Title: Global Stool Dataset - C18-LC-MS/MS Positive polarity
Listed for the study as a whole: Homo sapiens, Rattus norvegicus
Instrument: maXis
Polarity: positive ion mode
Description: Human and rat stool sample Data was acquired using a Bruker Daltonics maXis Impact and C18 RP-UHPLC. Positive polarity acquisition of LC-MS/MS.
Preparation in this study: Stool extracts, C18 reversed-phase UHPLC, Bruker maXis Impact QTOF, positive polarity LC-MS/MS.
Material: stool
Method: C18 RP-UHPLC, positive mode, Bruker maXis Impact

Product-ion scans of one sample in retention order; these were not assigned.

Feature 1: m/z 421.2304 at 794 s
No.	Ion m/z	Abundance
1	116.984	385
2	131.002	406
3	140.986	321
4	143.000	323
5	145.014	282
6	153.023	549
7	158.993	715
8	167.035	416
9	170.992	472
10	173.009	955
11	174.990	999
12	181.051	258
13	185.010	266
14	187.025	258
15	189.006	630
16	199.025	500
17	203.015	351
18	243.081	367
19	341.197	492
20	359.203	385
21	395.219	303
22	421.233	422

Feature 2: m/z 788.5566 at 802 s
No.	Ion m/z	Abundance
1	108.085	549
2	117.092	881
3	137.108	457
4	157.117	870
5	166.128	999
6	175.132	722
7	186.116	369
8	195.145	358
9	215.153	350
10	233.176	358
11	273.175	354
12	292.221	391
13	313.198	435
14	358.272	369
15	447.298	442
16	505.322	354
17	564.368	372
18	603.417	350
19	737.507	575
20	784.489	394
21	785.609	347
22	788.545	815

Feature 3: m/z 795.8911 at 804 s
No.	Ion m/z	Abundance
1	115.071	434
2	117.088	639
3	157.104	452
4	175.133	767
5	313.203	463
6	342.228	387
7	380.244	369
8	389.250	395
9	408.268	369
10	409.260	489
11	409.761	604
12	438.288	640
13	447.292	549
14	467.303	747
15	496.326	999
16	496.827	567
17	497.325	417
18	505.334	419
19	525.349	704
20	554.376	374
21	621.412	415
22	737.503	576

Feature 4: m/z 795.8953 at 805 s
No.	Ion m/z	Abundance
1	108.084	354
2	117.093	508
3	157.104	377
4	175.132	457
5	186.119	478
6	233.171	344
7	247.832	316
8	322.204	470
9	331.206	339
10	351.225	342
11	380.245	400
12	389.248	409
13	409.268	999
14	438.288	331
15	447.294	491
16	496.328	379
17	505.331	573
18	525.349	601
19	525.850	420
20	554.370	489
21	554.875	331
22	679.458	462

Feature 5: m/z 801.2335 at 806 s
No.	Ion m/z	Abundance
1	117.092	493
2	157.105	457
3	157.125	679
4	175.133	477
5	233.171	868
6	409.263	620
7	409.764	513
8	438.286	712
9	438.786	760
10	447.297	735
11	467.309	659
12	496.326	999
13	505.335	480
14	525.351	470
15	526.337	584
16	554.365	473
17	583.381	500
18	611.903	473
19	621.424	464
20	679.450	500
21	737.505	774
22	795.546	552

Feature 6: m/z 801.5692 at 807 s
No.	Ion m/z	Abundance
1	117.090	816
2	157.123	605
3	215.142	545
4	273.192	578
5	322.200	502
6	371.228	490
7	380.247	545
8	389.244	548
9	409.265	927
10	438.285	490
11	447.291	578
12	467.307	999
13	467.810	539
14	496.328	635
15	496.825	500
16	554.870	704
17	583.901	484
18	612.417	518
19	612.914	481
20	621.397	677
21	679.458	536
22	795.544	599

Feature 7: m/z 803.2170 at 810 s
No.	Ion m/z	Abundance
1	175.129	106
2	186.124	99
3	215.148	121
4	380.240	149
5	409.262	169
6	409.769	89
7	410.259	90
8	438.286	113
9	438.791	131
10	447.298	143
11	467.306	264
12	496.332	231
13	496.839	105
14	505.333	111
15	525.348	98
16	554.376	173
17	563.376	105
18	612.903	89
19	679.455	129
20	737.488	138
21	795.539	144
22	803.218	999

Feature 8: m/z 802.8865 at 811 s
No.	Ion m/z	Abundance
1	108.084	182
2	157.122	174
3	175.129	222
4	186.122	169
5	273.184	150
6	351.221	163
7	389.248	263
8	409.266	198
9	438.294	204
10	438.790	193
11	467.305	177
12	487.313	134
13	496.325	258
14	496.830	238
15	505.332	245
16	525.346	156
17	525.853	168
18	583.407	196
19	621.420	158
20	737.497	213
21	795.540	189
22	802.888	999

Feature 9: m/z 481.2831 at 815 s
No.	Ion m/z	Abundance
1	116.070	58
2	140.040	58
3	143.162	54
4	150.111	74
5	185.121	58
6	204.022	61
7	205.125	53
8	225.120	66
9	237.015	60
10	242.778	52
11	294.862	61
12	341.195	56
13	343.131	54
14	369.046	82
15	371.172	52
16	377.209	52
17	421.359	83
18	437.369	81
19	461.431	107
20	479.336	74
21	479.440	63
22	481.279	999

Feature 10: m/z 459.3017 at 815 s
No.	Ion m/z	Abundance
1	144.072	128
2	145.016	134
3	159.014	124
4	172.132	111
5	184.883	197
6	191.012	154
7	206.897	111
8	235.048	648
9	236.063	115
10	255.046	115
11	283.177	111
12	284.815	124
13	291.112	894
14	320.177	109
15	347.178	999
16	348.174	180
17	378.117	113
18	403.315	134
19	404.262	120
20	413.332	109
21	413.368	144
22	459.307	166

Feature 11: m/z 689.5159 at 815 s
No.	Ion m/z	Abundance
1	131.071	68
2	149.031	65
3	157.105	83
4	161.111	61
5	199.141	70
6	230.104	81
7	318.873	60
8	339.115	69
9	357.153	64
10	370.212	57
11	376.102	66
12	403.255	69
13	405.221	67
14	410.170	57
15	423.035	58
16	432.263	61
17	463.394	60
18	554.913	70
19	562.383	62
20	671.467	60
21	683.614	67
22	689.518	999

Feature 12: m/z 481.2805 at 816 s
No.	Ion m/z	Abundance
1	111.078	102
2	132.980	91
3	140.073	94
4	141.103	96
5	175.147	110
6	197.008	90
7	232.899	88
8	239.131	88
9	239.171	99
10	297.821	99
11	321.074	103
12	340.163	91
13	359.196	90
14	383.342	94
15	387.302	90
16	420.120	114
17	461.429	147
18	478.240	91
19	479.197	93
20	479.250	96
21	479.415	211
22	481.282	999

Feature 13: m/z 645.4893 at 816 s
No.	Ion m/z	Abundance
1	121.020	35
2	124.094	42
3	150.135	45
4	162.905	36
5	173.138	39
6	207.140	32
7	219.066	43
8	265.862	38
9	349.227	36
10	425.069	32
11	449.024	32
12	460.208	32
13	490.366	35
14	567.003	32
15	578.462	33
16	584.949	33
17	607.699	35
18	621.422	38
19	642.231	32
20	642.932	42
21	643.442	42
22	645.487	999

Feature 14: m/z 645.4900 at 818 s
No.	Ion m/z	Abundance
1	117.089	110
2	126.139	106
3	137.076	123
4	139.070	103
5	153.055	98
6	163.095	105
7	175.123	98
8	201.125	116
9	239.070	101
10	278.115	122
11	339.298	96
12	343.231	113
13	345.167	100
14	357.225	100
15	467.791	100
16	481.008	106
17	543.982	100
18	559.398	98
19	570.339	103
20	579.945	98
21	629.413	100
22	645.487	999

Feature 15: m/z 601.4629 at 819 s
No.	Ion m/z	Abundance
1	158.967	65
2	203.095	66
3	229.038	51
4	261.138	52
5	342.200	50
6	400.266	56
7	406.102	52
8	409.265	102
9	409.769	84
10	410.274	86
11	438.292	95
12	467.314	90
13	477.883	56
14	480.126	55
15	495.325	55
16	496.329	57
17	507.265	51
18	516.326	52
19	525.832	51
20	598.486	90
21	599.391	66
22	601.460	999

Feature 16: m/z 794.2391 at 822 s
No.	Ion m/z	Abundance
1	117.090	380
2	157.102	406
3	157.119	368
4	175.130	842
5	186.122	721
6	313.194	385
7	371.247	475
8	380.244	552
9	389.248	355
10	409.267	441
11	409.763	369
12	438.282	999
13	447.295	737
14	467.306	863
15	496.326	813
16	496.831	436
17	505.331	401
18	525.350	426
19	554.370	676
20	554.869	357
21	563.371	457
22	583.398	515

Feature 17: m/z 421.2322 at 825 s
No.	Ion m/z	Abundance
1	151.095	358
2	152.144	290
3	155.016	258
4	158.996	455
5	165.020	344
6	167.041	286
7	169.201	258
8	173.015	340
9	174.988	534
10	175.144	286
11	177.028	258
12	185.010	405
13	221.051	494
14	237.113	272
15	240.184	261
16	298.182	261
17	313.145	276
18	321.140	612
19	341.204	322
20	357.188	297
21	370.457	304
22	421.235	999

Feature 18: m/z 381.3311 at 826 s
No.	Ion m/z	Abundance
1	116.976	77
2	121.103	76
3	130.998	76
4	141.129	103
5	143.086	82
6	145.033	80
7	148.084	80
8	159.066	92
9	167.892	92
10	178.953	79
11	181.081	86
12	181.984	92
13	185.235	87
14	205.191	79
15	225.857	77
16	306.150	77
17	312.147	77
18	315.192	76
19	322.240	89
20	325.172	75
21	332.304	79
22	381.333	999

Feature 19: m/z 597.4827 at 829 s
No.	Ion m/z	Abundance
1	157.157	152
2	158.108	170
3	166.130	185
4	184.885	175
5	188.032	172
6	196.164	172
7	203.172	157
8	224.167	187
9	257.142	149
10	290.146	190
11	301.205	207
12	325.807	190
13	371.252	154
14	385.223	157
15	409.278	207
16	438.293	190
17	439.294	238
18	461.335	152
19	467.309	268
20	595.382	202
21	595.459	177
22	597.482	999

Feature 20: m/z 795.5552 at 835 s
No.	Ion m/z	Abundance
1	117.091	547
2	157.123	501
3	175.132	927
4	186.122	573
5	233.173	389
6	351.225	590
7	371.237	626
8	380.245	694
9	389.247	430
10	409.265	813
11	438.285	905
12	438.788	628
13	447.293	616
14	467.308	999
15	467.806	682
16	496.326	776
17	496.828	725
18	505.333	583
19	525.361	551
20	525.850	506
21	554.370	581
22	583.882	432

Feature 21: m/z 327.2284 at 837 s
No.	Ion m/z	Abundance
1	95.084	95
2	124.089	95
3	126.915	100
4	142.051	97
5	184.980	108
6	202.866	103
7	210.885	145
8	213.163	97
9	220.867	135
10	228.136	100
11	233.902	201
12	236.073	105
13	238.879	216
14	239.879	100
15	240.076	95
16	241.872	95
17	258.874	105
18	279.133	110
19	279.948	107
20	285.298	143
21	325.213	171
22	327.229	999

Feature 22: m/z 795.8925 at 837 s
No.	Ion m/z	Abundance
1	117.089	528
2	175.131	475
3	177.114	305
4	186.124	480
5	233.173	325
6	313.205	486
7	331.203	312
8	380.248	650
9	389.253	434
10	409.269	581
11	438.284	581
12	438.789	449
13	447.299	585
14	467.307	750
15	467.810	416
16	496.324	999
17	505.333	390
18	525.345	526
19	554.372	762
20	554.868	462
21	583.397	632
22	621.424	314

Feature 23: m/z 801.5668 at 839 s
No.	Ion m/z	Abundance
1	175.131	915
2	215.143	465
3	247.823	398
4	331.207	542
5	351.222	388
6	371.240	558
7	380.242	698
8	409.260	831
9	409.770	540
10	438.285	999
11	438.787	706
12	439.289	368
13	447.290	657
14	467.307	702
15	467.821	599
16	496.330	762
17	525.351	721
18	554.373	405
19	554.868	577
20	583.387	637
21	583.890	545
22	679.461	674

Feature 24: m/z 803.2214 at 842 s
No.	Ion m/z	Abundance
1	117.089	111
2	157.104	68
3	351.223	62
4	371.238	51
5	380.239	98
6	380.743	90
7	389.249	71
8	409.264	78
9	438.289	120
10	447.294	121
11	467.313	99
12	467.801	91
13	496.327	71
14	525.354	108
15	554.369	61
16	583.394	63
17	583.887	84
18	641.433	74
19	737.499	70
20	795.534	58
21	796.535	61
22	803.219	999

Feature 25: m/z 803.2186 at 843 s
No.	Ion m/z	Abundance
1	157.100	68
2	186.121	86
3	233.175	56
4	409.271	79
5	438.287	91
6	438.789	90
7	447.287	106
8	466.301	65
9	467.310	143
10	467.813	84
11	496.327	63
12	496.832	64
13	505.332	63
14	525.342	74
15	525.851	122
16	554.372	110
17	554.870	59
18	612.409	58
19	679.456	80
20	737.496	110
21	795.533	80
22	803.218	999

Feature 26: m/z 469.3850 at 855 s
No.	Ion m/z	Abundance
1	126.937	132
2	131.978	120
3	139.005	110
4	190.071	107
5	217.125	97
6	219.009	123
7	219.071	101
8	228.067	107
9	232.108	107
10	243.048	105
11	247.237	99
12	261.090	99
13	265.056	92
14	270.314	109
15	286.094	118
16	307.267	97
17	341.190	103
18	344.318	96
19	379.165	94
20	421.307	103
21	426.332	92
22	469.386	999

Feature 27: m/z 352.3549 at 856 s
No.	Ion m/z	Abundance
1	115.094	72
2	153.057	75
3	154.119	65
4	167.987	63
5	172.093	73
6	182.888	73
7	183.069	71
8	192.040	79
9	209.084	65
10	219.130	71
11	241.028	79
12	270.223	69
13	284.291	78
14	284.329	64
15	310.306	69
16	312.337	65
17	313.225	72
18	320.252	64
19	336.142	67
20	338.021	84
21	350.271	67
22	352.354	999

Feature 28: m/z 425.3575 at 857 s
No.	Ion m/z	Abundance
1	126.973	139
2	128.988	143
3	145.023	145
4	148.065	118
5	159.001	165
6	160.975	110
7	163.141	114
8	167.032	116
9	167.972	159
10	172.983	131
11	174.989	110
12	187.024	135
13	198.994	141
14	213.029	147
15	233.068	151
16	255.058	121
17	325.222	133
18	333.166	180
19	365.167	112
20	389.393	125
21	399.225	125
22	425.358	999

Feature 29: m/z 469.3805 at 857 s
No.	Ion m/z	Abundance
1	113.039	108
2	133.088	104
3	137.129	123
4	141.126	140
5	158.996	123
6	159.086	117
7	171.046	108
8	175.107	106
9	210.989	102
10	211.934	95
11	237.214	129
12	242.846	116
13	273.323	119
14	274.089	99
15	303.149	142
16	338.083	102
17	343.220	110
18	359.897	121
19	365.211	108
20	453.241	101
21	466.507	117
22	469.386	999

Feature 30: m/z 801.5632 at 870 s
No.	Ion m/z	Abundance
1	186.126	999
2	215.137	838
3	235.149	622
4	325.223	638
5	380.238	792
6	389.252	884
7	390.273	599
8	409.274	792
9	409.761	938
10	418.277	561
11	437.276	584
12	447.281	684
13	467.332	845
14	496.833	645
15	525.364	707
16	545.378	622
17	553.865	546
18	554.871	584
19	563.366	768
20	583.892	707
21	726.853	645
22	798.555	730
